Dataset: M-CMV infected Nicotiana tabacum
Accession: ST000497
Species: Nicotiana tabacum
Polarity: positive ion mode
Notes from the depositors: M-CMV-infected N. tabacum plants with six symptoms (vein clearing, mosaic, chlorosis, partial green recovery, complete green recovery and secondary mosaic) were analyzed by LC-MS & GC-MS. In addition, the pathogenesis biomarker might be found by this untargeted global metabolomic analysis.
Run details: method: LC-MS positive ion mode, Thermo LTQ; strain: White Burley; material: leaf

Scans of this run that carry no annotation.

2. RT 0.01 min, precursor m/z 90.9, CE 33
mz = 61.8 72.9 73.8 90.9
height = 47 112 54 999

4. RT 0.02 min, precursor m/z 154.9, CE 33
mz = 94.9 109.0 110.0 121.8 122.9 126.0 135.9 136.9 137.9 154.9
height = 40 132 88 50 35 27 447 999 57 65

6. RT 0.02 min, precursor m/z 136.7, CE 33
mz = 117.8 118.9 136.9
height = 31 999 34

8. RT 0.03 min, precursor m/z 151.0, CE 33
mz = 107.0 109.0 117.8 122.1 123.0 124.0 131.0 131.9 132.8 151.0
height = 32 28 21 71 453 46 28 171 999 217

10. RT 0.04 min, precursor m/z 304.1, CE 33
mz = 199.1 286.0 286.8
height = 192 72 999

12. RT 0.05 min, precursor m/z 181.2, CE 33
mz = 132.2 133.1 134.0 135.0 136.1 148.9 161.0 162.0 163.1 164.1
height = 39 548 999 315 26 34 23 78 423 71

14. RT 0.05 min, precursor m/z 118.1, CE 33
mz = 71.9 73.9 74.9 84.9 98.9 99.8 100.9 117.9
height = 41 15 39 12 13 47 50 999

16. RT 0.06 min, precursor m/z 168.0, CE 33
mz = 120.9 122.0 123.1 131.0 134.9 139.0 140.0 149.0 149.9 151.0
height = 361 242 82 54 73 172 217 437 999 851

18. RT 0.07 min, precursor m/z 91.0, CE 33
mz = 61.9 72.1 72.9 73.9 90.9
height = 36 43 133 43 999

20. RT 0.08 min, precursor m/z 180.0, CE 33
mz = 131.9 132.9 134.0 135.0 146.9 151.0 152.1 160.8 161.9 163.0
height = 85 449 334 108 115 81 39 139 135 999

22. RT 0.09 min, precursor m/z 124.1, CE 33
mz = 67.9 95.0 106.2 107.0 124.0
height = 100 24 46 999 401

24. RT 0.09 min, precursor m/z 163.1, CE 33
mz = 88.9 105.9 107.0 119.9 132.0 133.9 144.1 144.9 145.9 163.1
height = 191 396 636 113 999 172 197 472 418 230

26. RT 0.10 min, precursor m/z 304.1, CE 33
mz = 110.9 199.1 285.3 286.3 286.9
height = 28 204 21 165 999

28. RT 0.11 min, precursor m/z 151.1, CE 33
mz = 107.1 109.0 121.9 122.9 124.1 131.0 131.9 132.9 134.0 151.0
height = 69 64 130 999 199 57 493 591 60 368

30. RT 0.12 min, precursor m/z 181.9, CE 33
mz = 133.0 134.1 135.0 136.1 148.9 162.1 163.1 163.9 165.1
height = 451 999 400 56 26 35 98 260 43

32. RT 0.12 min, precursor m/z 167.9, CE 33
mz = 121.0 122.0 123.0 134.8 139.1 140.1 149.0 150.0 151.1 168.0
height = 235 166 39 100 90 161 413 999 556 68

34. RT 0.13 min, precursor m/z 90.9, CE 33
mz = 61.9 72.8 73.9 91.0
height = 31 94 26 999

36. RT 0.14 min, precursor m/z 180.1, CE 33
mz = 132.1 133.0 134.0 135.1 146.9 151.0 160.9 161.9 163.1 180.1
height = 61 487 581 154 57 44 99 150 999 41

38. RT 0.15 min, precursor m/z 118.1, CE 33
mz = 71.9 74.0 74.8 84.9 89.9 90.9 98.9 99.9 101.0 117.9
height = 33 11 27 13 9 10 13 56 41 999

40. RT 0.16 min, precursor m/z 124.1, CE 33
mz = 67.8 105.8 106.9 123.9
height = 86 32 999 423

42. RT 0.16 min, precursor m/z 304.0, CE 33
mz = 111.0 199.0 286.2 286.9
height = 25 201 174 999

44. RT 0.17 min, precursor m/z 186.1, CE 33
mz = 94.9 110.0 139.1 149.1 151.1 157.0 167.1 168.1 169.0 170.1
height = 83 200 145 72 103 136 589 460 999 190

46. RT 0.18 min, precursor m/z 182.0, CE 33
mz = 133.0 134.0 135.0 136.0 149.0 160.9 162.1 163.2 163.9 165.1
height = 582 999 460 59 27 22 35 113 398 62

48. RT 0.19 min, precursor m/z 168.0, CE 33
mz = 121.0 122.1 123.1 135.0 135.9 139.0 140.0 149.1 150.0 151.1
height = 291 153 62 82 49 115 132 432 999 504

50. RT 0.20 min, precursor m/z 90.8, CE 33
mz = 61.7 72.0 72.9 91.0
height = 87 40 117 999

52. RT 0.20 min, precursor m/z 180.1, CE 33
mz = 123.0 132.0 133.1 134.0 135.1 146.9 151.0 161.0 162.0 163.1
height = 42 74 546 586 158 44 72 124 182 999

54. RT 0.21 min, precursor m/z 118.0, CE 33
mz = 72.0 73.1 74.0 74.9 84.9 89.9 99.0 100.0 100.9 118.0
height = 31 8 12 21 16 7 22 42 34 999

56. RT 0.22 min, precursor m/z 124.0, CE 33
mz = 67.9 107.0 123.9
height = 79 999 379

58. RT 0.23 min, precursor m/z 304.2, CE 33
mz = 111.0 199.0 286.2 286.8
height = 21 194 148 999

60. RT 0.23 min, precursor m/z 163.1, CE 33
mz = 88.9 106.0 107.1 117.0 132.0 134.0 144.1 144.9 145.8 163.1
height = 174 346 501 124 999 217 245 398 436 261
